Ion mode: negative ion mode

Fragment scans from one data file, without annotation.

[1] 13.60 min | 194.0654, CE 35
(149.9888 1.00)  (151.0602 0.08)

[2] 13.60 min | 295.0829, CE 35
(175.0304 1.00)  (164.9138 0.43)  (95.0121 0.42)  (85.0280 0.27)  (253.1125 0.22)  (134.8918 0.17)  (277.0638 0.15)  (114.0255 0.13)  (267.0112 0.13)  (249.0013 0.12)

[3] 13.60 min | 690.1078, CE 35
(622.1231 1.00)  (623.1260 0.17)  (232.8738 0.02)

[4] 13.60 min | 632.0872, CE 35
(596.1088 1.00)  (597.1117 0.18)

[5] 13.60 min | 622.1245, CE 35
(578.0967 1.00)  (534.0706 0.26)  (579.0998 0.16)  (490.0445 0.09)  (520.0912 0.09)  (584.1269 0.08)  (564.1175 0.07)  (586.1253 0.05)  (535.0739 0.04)  (585.1299 0.03)

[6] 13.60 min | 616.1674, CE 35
(526.1712 1.00)  (571.1688 0.60)  (483.1529 0.20)  (527.1767 0.14)  (572.1721 0.13)  (498.1401 0.11)  (559.1289 0.05)  (580.1341 0.05)  (484.1556 0.03)  (558.1244 0.02)

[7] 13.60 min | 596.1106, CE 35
(538.1036 1.00)  (491.0539 0.98)  (517.1139 0.79)  (403.0016 0.39)  (508.0564 0.33)  (535.0802 0.22)  (507.0486 0.19)  (314.9492 0.18)  (447.0278 0.17)  (358.9755 0.16)

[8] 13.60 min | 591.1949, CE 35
(554.1665 1.00)  (545.1674 0.94)  (555.1685 0.79)  (490.0444 0.24)  (546.1717 0.20)  (556.1698 0.17)  (548.1688 0.12)  (522.2056 0.11)  (523.2084 0.08)  (554.0808 0.07)

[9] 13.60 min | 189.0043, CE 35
(109.0398 1.00)  (79.9648 0.08)  (80.9728 0.07)  (110.0432 0.02)

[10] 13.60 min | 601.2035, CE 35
(555.1963 1.00)  (556.1998 0.17)

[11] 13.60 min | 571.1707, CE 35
(527.1792 1.00)  (553.1588 0.75)  (497.1691 0.53)  (528.1822 0.18)  (554.1615 0.16)  (498.1714 0.12)  (472.7730 0.07)  (331.9512 0.07)  (509.1688 0.05)  (535.1479 0.05)

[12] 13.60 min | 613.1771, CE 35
(593.1697 1.00)  (569.1804 0.23)  (526.1707 0.21)  (568.1816 0.19)  (524.1764 0.17)  (594.1724 0.16)  (556.1298 0.14)  (212.0019 0.09)  (555.1282 0.09)  (596.1990 0.08)

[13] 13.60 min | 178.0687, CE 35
(133.9754 1.00)  (133.9794 0.26)  (135.0353 0.04)

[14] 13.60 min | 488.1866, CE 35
(334.1028 1.00)  (158.0544 0.15)  (335.1067 0.14)  (312.1379 0.10)  (454.1949 0.05)  (175.0435 0.04)  (470.1740 0.02)

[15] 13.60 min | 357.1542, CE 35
(340.2206 1.00)  (181.1051 0.34)  (323.1926 0.28)  (113.0360 0.25)  (175.0423 0.21)  (312.8712 0.10)  (181.0687 0.10)  (297.1254 0.06)  (311.1115 0.06)  (193.0545 0.04)

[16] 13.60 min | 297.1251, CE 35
(279.1124 1.00)  (113.0336 0.79)  (239.1113 0.70)  (157.0276 0.27)  (193.0522 0.25)  (237.0979 0.24)  (175.0399 0.23)  (87.0155 0.13)  (129.0300 0.13)  (85.0360 0.10)

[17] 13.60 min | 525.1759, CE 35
(507.1626 1.00)  (193.0705 0.87)  (349.1271 0.62)  (508.1660 0.18)  (175.0430 0.13)  (467.0753 0.09)  (350.1310 0.08)  (369.1187 0.07)  (194.0738 0.07)  (479.0963 0.05)

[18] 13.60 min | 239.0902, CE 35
(221.0792 1.00)  (179.0685 0.21)  (222.0825 0.08)  (195.9129 0.02)

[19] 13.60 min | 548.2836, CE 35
(518.2689 1.00)  (530.2702 0.32)  (519.2723 0.22)  (240.1540 0.10)  (531.2733 0.06)  (222.1416 0.04)  (306.1340 0.03)  (443.2304 0.02)

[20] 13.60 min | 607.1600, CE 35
(564.1162 1.00)  (520.0900 0.27)  (562.1460 0.23)  (563.1434 0.18)  (561.1404 0.12)  (522.1349 0.11)  (520.1362 0.11)  (521.1394 0.08)  (509.7194 0.07)  (476.0645 0.07)

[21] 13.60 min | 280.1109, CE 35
(124.0169 1.00)  (262.0976 0.04)  (200.9399 0.04)  (145.0734 0.03)  (263.1132 0.02)  (261.8689 0.02)

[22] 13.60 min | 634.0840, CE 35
(598.1061 1.00)  (596.1088 0.47)  (597.1121 0.21)  (599.1093 0.18)

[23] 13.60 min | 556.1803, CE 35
(402.0965 1.00)  (488.1856 0.80)  (510.1695 0.65)  (489.1886 0.18)  (511.1724 0.14)  (403.1001 0.10)  (334.1031 0.09)  (358.1028 0.04)  (420.8821 0.02)

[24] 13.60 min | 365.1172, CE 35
(297.1231 1.00)  (298.1268 0.12)  (175.0386 0.06)  (189.0014 0.04)  (113.0323 0.03)  (190.0662 0.03)

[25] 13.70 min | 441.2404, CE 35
(383.1190 1.00)  (384.0461 0.17)  (339.1904 0.04)  (339.1435 0.04)

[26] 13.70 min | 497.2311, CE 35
(337.1060 1.00)  (193.0503 0.74)  (355.1182 0.42)  (235.0649 0.14)  (338.1094 0.08)  (429.2496 0.04)  (194.0537 0.04)  (175.0380 0.04)  (429.2129 0.03)  (356.1223 0.03)

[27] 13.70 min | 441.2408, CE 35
(383.2296 1.00)  (339.1996 0.14)  (384.2335 0.13)

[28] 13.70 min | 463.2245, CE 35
(185.0622 1.00)  (141.0318 0.40)  (321.1873 0.22)  (273.1230 0.17)  (365.2174 0.13)  (277.1571 0.11)  (233.1268 0.07)  (229.0926 0.07)  (189.0964 0.06)  (255.1108 0.06)

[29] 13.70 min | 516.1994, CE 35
(193.0350 1.00)  (396.7871 0.35)  (322.1558 0.21)  (498.1873 0.13)  (175.0245 0.06)  (194.0384 0.04)  (447.7831 0.03)  (397.1137 0.03)  (323.1594 0.03)  (341.0307 0.02)

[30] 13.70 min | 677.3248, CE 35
(659.3125 1.00)  (631.1408 0.20)  (660.3158 0.17)  (617.3014 0.16)  (642.0557 0.10)  (596.1088 0.06)  (609.1462 0.06)  (598.1065 0.05)  (618.3044 0.03)  (640.0577 0.03)

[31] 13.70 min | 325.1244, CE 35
(113.0354 1.00)  (175.0417 0.48)  (267.1607 0.15)  (210.9886 0.15)  (189.0045 0.13)  (95.0231 0.10)  (279.0455 0.08)  (307.1115 0.08)  (279.8834 0.06)  (85.0384 0.04)

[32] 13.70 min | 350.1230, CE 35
(175.0429 1.00)  (113.0366 0.77)  (270.1407 0.50)  (193.0552 0.17)  (131.0489 0.07)  (271.1444 0.07)  (332.1102 0.06)  (174.0738 0.05)  (331.1375 0.04)  (176.0462 0.04)

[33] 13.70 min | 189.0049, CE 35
(108.9622 1.00)

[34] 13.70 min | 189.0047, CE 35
(108.9909 1.00)

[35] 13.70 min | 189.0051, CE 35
(108.9494 1.00)  (81.0232 0.02)

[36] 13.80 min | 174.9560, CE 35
(146.9597 1.00)

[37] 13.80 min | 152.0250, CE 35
(108.0307 1.00)

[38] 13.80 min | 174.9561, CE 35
(130.9138 1.00)  (146.9904 0.03)  (146.9604 0.03)

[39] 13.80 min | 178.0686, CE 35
(134.0680 1.00)  (135.0219 0.07)

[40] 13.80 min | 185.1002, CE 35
(123.0456 1.00)  (141.0461 0.39)  (139.1590 0.02)

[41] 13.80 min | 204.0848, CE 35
(158.0747 1.00)  (186.0722 0.90)  (116.0601 0.17)  (142.0783 0.11)  (159.0782 0.07)  (125.0349 0.07)  (187.0759 0.07)  (72.9985 0.05)  (123.0190 0.05)  (157.1370 0.02)

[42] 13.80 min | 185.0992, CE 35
(123.0926 1.00)  (141.1050 0.44)  (124.0962 0.05)  (167.0867 0.03)  (142.1084 0.02)

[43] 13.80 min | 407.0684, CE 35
(231.0194 1.00)  (151.0551 0.09)  (327.1036 0.08)  (232.0231 0.07)  (255.0066 0.03)

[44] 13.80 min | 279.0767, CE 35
(211.0824 1.00)  (212.0859 0.09)  (123.0580 0.05)  (210.9896 0.03)  (191.0520 0.03)  (261.8723 0.02)

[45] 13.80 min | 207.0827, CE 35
(181.1008 1.00)  (179.0849 0.30)  (145.9436 0.13)  (153.0668 0.10)  (162.9973 0.06)  (182.1043 0.05)  (141.1045 0.03)  (139.0886 0.03)  (101.9495 0.03)  (193.0920 0.02)

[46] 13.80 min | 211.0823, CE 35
(123.0576 1.00)  (124.0611 0.05)  (108.0328 0.03)

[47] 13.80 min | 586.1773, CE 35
(453.1509 1.00)  (496.1730 1.00)  (541.1746 0.76)  (468.1391 0.29)  (497.1770 0.16)  (454.1543 0.16)  (542.1779 0.16)  (394.1322 0.09)  (408.1128 0.06)  (427.2604 0.05)

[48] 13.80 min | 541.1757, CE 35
(497.1807 1.00)  (498.1841 0.18)  (435.1754 0.12)  (523.1627 0.12)  (479.1690 0.08)  (451.1716 0.05)  (483.1653 0.04)  (433.1595 0.03)  (436.1778 0.02)  (524.1650 0.02)

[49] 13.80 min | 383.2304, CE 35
(207.0854 1.00)  (337.0575 0.71)  (193.1282 0.55)  (281.1889 0.55)  (212.0096 0.35)  (339.1997 0.28)  (295.1695 0.14)  (303.1176 0.13)  (246.0005 0.13)  (175.0430 0.12)

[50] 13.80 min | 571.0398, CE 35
(535.0618 1.00)  (536.0653 0.12)  (502.8585 0.02)

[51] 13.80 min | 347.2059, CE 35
(329.1931 1.00)  (113.0367 0.55)  (332.0906 0.32)  (157.0307 0.29)  (279.0766 0.23)  (175.0430 0.16)  (171.1205 0.14)  (129.0331 0.13)  (193.0551 0.12)  (330.1968 0.11)

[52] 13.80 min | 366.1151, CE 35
(175.0385 1.00)  (190.0661 0.45)  (113.0321 0.44)  (193.0508 0.15)  (235.0968 0.14)  (247.0124 0.13)  (191.0502 0.09)  (322.1373 0.06)  (348.1013 0.05)  (176.0420 0.04)

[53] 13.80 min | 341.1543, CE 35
(193.0511 1.00)  (113.0324 0.87)  (297.1267 0.59)  (323.1894 0.42)  (175.0387 0.40)  (165.0687 0.30)  (116.0800 0.27)  (323.1416 0.24)  (157.0265 0.22)  (225.1795 0.22)

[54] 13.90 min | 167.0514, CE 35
(151.9540 1.00)  (123.0661 0.68)  (108.0032 0.03)  (108.0335 0.03)

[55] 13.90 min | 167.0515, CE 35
(151.9381 1.00)  (123.0713 0.69)  (152.9631 0.04)  (108.0128 0.03)  (108.0550 0.03)

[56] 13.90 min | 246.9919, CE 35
(166.9857 1.00)  (202.9986 0.49)  (96.9745 0.02)  (167.9556 0.02)  (96.9539 0.02)

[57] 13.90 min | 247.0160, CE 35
(167.0461 1.00)  (202.9951 0.50)  (167.9738 0.03)  (168.0070 0.02)  (96.9816 0.02)

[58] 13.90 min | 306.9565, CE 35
(187.0066 1.00)  (188.0102 0.06)  (124.0070 0.03)  (96.9598 0.03)

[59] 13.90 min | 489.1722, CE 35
(313.0358 1.00)  (314.0319 0.11)

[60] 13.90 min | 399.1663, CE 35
(381.1547 1.00)  (269.0337 0.89)  (330.9436 0.76)  (193.0346 0.50)  (341.1237 0.37)  (175.0242 0.31)  (339.1441 0.21)  (205.1227 0.21)  (355.1395 0.18)  (382.1583 0.17)

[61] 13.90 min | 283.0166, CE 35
(239.0221 1.00)  (257.0344 0.15)  (223.9973 0.08)  (240.0257 0.07)  (102.9567 0.02)

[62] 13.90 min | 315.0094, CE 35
(247.0151 1.00)  (268.9992 0.22)  (248.0186 0.07)  (219.8663 0.05)  (235.0834 0.03)  (168.9983 0.03)  (113.0354 0.02)

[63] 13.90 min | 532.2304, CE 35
(333.1701 1.00)  (514.2184 0.68)  (315.1595 0.52)  (389.7696 0.38)  (251.1284 0.20)  (298.1037 0.15)  (233.1177 0.14)  (334.1736 0.13)  (515.2213 0.13)  (452.9601 0.12)

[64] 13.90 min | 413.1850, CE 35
(193.0541 1.00)  (175.0419 0.86)  (193.1422 0.68)  (237.1362 0.25)  (113.0356 0.24)  (345.1882 0.10)  (194.1457 0.08)  (131.0478 0.05)  (194.0577 0.04)  (176.0459 0.04)

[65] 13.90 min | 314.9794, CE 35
(246.9914 1.00)  (268.9735 0.22)  (247.9948 0.07)  (219.8456 0.03)  (246.9451 0.02)

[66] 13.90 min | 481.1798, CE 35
(413.1853 1.00)  (435.1692 0.73)  (361.1259 0.60)  (414.1887 0.17)  (305.1312 0.10)  (412.9872 0.10)  (362.1295 0.09)  (436.1725 0.09)  (247.0168 0.03)  (333.1283 0.02)

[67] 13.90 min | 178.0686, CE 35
(134.0000 1.00)

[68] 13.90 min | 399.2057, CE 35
(381.1928 1.00)  (269.0616 0.67)  (193.0554 0.41)  (330.9771 0.29)  (175.0431 0.23)  (339.1782 0.17)  (382.1964 0.16)  (341.1580 0.15)  (355.1748 0.15)  (331.0225 0.14)

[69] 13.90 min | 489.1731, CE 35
(313.1241 1.00)  (314.1279 0.11)

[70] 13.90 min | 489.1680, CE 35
(313.1191 1.00)  (314.1228 0.11)

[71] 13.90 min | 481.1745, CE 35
(413.1801 1.00)  (435.1640 0.69)  (361.1206 0.56)  (414.1835 0.17)  (412.9823 0.16)  (305.1261 0.11)  (436.1677 0.09)  (362.1242 0.08)  (333.1232 0.03)  (413.9860 0.02)

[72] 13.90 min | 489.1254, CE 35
(313.0924 1.00)  (314.0956 0.09)  (421.8411 0.02)

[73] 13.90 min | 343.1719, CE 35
(325.1592 1.00)  (113.0343 0.52)  (283.0154 0.28)  (157.0283 0.21)  (283.1447 0.20)  (175.0407 0.19)  (167.1229 0.16)  (263.0805 0.14)  (267.1482 0.14)  (252.8524 0.12)

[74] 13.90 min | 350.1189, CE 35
(175.0386 1.00)  (113.0323 0.73)  (193.0509 0.15)  (311.9706 0.08)  (332.1456 0.07)  (131.0446 0.07)  (331.1948 0.05)  (176.0422 0.05)  (174.0698 0.05)  (332.1064 0.05)

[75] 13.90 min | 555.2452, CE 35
(538.2667 1.00)  (495.2228 0.76)  (349.2015 0.69)  (537.2336 0.68)  (361.2013 0.65)  (263.1648 0.52)  (321.2065 0.36)  (347.1858 0.25)  (363.9533 0.24)  (268.9732 0.15)

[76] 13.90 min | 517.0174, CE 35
(247.0110 1.00)  (437.0525 0.43)  (268.9952 0.10)  (167.0467 0.09)  (248.0147 0.06)  (438.0560 0.06)  (473.0232 0.04)  (366.9714 0.02)  (203.0172 0.02)

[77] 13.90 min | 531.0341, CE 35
(247.0110 1.00)  (283.0120 0.22)  (261.0280 0.18)  (167.0467 0.09)  (248.0147 0.06)  (362.9761 0.05)  (203.0172 0.02)

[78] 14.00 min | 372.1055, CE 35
(196.0566 1.00)  (175.0414 0.49)  (113.0351 0.35)  (284.0810 0.31)  (312.0786 0.22)  (344.1076 0.19)  (268.0847 0.15)  (155.0109 0.11)  (242.0666 0.11)  (153.0315 0.09)

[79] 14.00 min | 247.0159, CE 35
(167.0129 1.00)  (202.9812 0.46)  (167.9479 0.02)  (168.0321 0.02)  (97.0861 0.02)  (96.9391 0.02)

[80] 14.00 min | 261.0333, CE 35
(181.1304 1.00)  (217.0065 0.90)  (182.0264 0.02)  (182.0387 0.02)  (217.9223 0.02)  (217.9370 0.02)

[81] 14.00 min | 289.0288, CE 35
(209.0639 1.00)  (210.0675 0.09)  (209.1003 0.06)  (246.0967 0.03)  (124.0179 0.03)

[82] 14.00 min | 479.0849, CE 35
(303.0516 1.00)  (358.8406 0.60)  (294.9737 0.45)  (359.1350 0.18)  (380.8233 0.16)  (303.0856 0.14)  (175.0240 0.10)  (434.0405 0.08)  (304.0548 0.07)  (216.9092 0.07)

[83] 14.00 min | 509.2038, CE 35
(333.1707 1.00)  (389.7700 0.54)  (334.1743 0.15)  (325.9033 0.13)  (440.8283 0.13)  (193.0352 0.08)  (299.8895 0.07)  (301.8863 0.07)  (462.9592 0.07)  (175.0245 0.06)

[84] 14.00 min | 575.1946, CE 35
(507.2054 1.00)  (517.1874 0.36)  (508.2092 0.17)  (507.8136 0.09)  (517.1140 0.06)  (518.1913 0.05)  (529.1594 0.03)  (399.0381 0.03)  (473.0876 0.02)  (531.2043 0.02)

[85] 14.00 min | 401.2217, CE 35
(383.2090 1.00)  (225.1729 0.82)  (343.1739 0.81)  (341.1942 0.31)  (271.9519 0.28)  (175.0432 0.26)  (193.0555 0.20)  (207.1606 0.20)  (358.1128 0.17)  (225.1363 0.15)

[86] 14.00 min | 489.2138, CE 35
(445.2228 1.00)  (401.2329 0.30)  (383.2225 0.22)  (446.2261 0.18)  (294.8486 0.18)  (415.2122 0.14)  (313.0918 0.12)  (427.2125 0.11)  (211.0972 0.10)  (421.8413 0.07)

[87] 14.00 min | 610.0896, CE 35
(491.0538 1.00)  (552.0830 0.36)  (403.0015 0.34)  (508.0562 0.28)  (507.0491 0.17)  (314.9493 0.16)  (358.9754 0.14)  (492.0572 0.14)  (420.0041 0.13)  (535.0802 0.11)

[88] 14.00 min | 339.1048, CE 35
(113.0352 1.00)  (163.0556 0.62)  (175.0414 0.52)  (223.1301 0.23)  (270.9946 0.17)  (119.0621 0.16)  (271.1812 0.07)  (95.0234 0.06)  (114.0385 0.04)  (145.0754 0.04)

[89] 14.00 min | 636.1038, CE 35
(534.0706 1.00)  (578.0967 0.22)  (490.0444 0.14)  (535.0734 0.14)  (598.1066 0.10)  (569.1760 0.09)  (517.2048 0.06)  (446.0182 0.06)  (600.1050 0.06)  (592.1124 0.04)

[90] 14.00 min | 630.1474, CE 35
(497.1324 1.00)  (540.1506 0.75)  (585.1481 0.73)  (512.1191 0.30)  (498.1355 0.17)  (541.1541 0.14)  (594.1133 0.13)  (586.1519 0.11)  (438.1189 0.10)  (452.0983 0.07)

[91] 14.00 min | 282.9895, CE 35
(238.9992 1.00)  (257.0098 0.14)  (223.9757 0.08)  (240.0026 0.07)  (102.9466 0.03)

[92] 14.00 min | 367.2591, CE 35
(267.1612 1.00)  (268.1650 0.11)  (247.0161 0.02)

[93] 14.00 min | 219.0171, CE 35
(111.0548 1.00)  (139.0524 0.96)  (79.9641 0.53)  (151.0536 0.38)  (83.0573 0.27)  (155.0490 0.25)  (80.9720 0.17)  (180.0288 0.07)  (140.0558 0.06)  (175.0923 0.05)

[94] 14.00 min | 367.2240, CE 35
(267.1345 1.00)  (268.1380 0.10)  (246.9913 0.04)

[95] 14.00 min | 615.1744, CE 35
(517.2051 1.00)  (495.2232 0.33)  (518.2087 0.20)  (526.1716 0.20)  (571.1686 0.16)  (516.7356 0.11)  (496.2264 0.06)  (483.1532 0.06)  (498.1402 0.04)  (547.1988 0.03)

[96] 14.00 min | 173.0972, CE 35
(129.1029 1.00)  (155.0848 0.22)  (111.0907 0.20)  (130.1064 0.04)

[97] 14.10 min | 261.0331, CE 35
(180.9873 1.00)  (217.0102 0.80)  (217.9765 0.09)  (182.0917 0.03)  (182.0101 0.03)

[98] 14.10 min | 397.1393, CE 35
(379.1264 1.00)  (221.1035 0.30)  (339.1999 0.25)  (337.1119 0.20)  (187.0269 0.20)  (349.1312 0.17)  (175.0435 0.15)  (380.1303 0.13)  (328.9358 0.10)  (221.0677 0.09)

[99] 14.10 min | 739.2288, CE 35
(372.1048 1.00)  (563.1800 0.63)  (388.1022 0.29)  (373.1085 0.12)  (548.1526 0.12)  (564.1856 0.11)  (387.1327 0.03)  (389.1039 0.03)  (388.0798 0.03)  (406.1139 0.02)

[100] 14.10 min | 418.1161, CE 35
(372.1060 1.00)  (373.1099 0.14)  (350.1225 0.06)
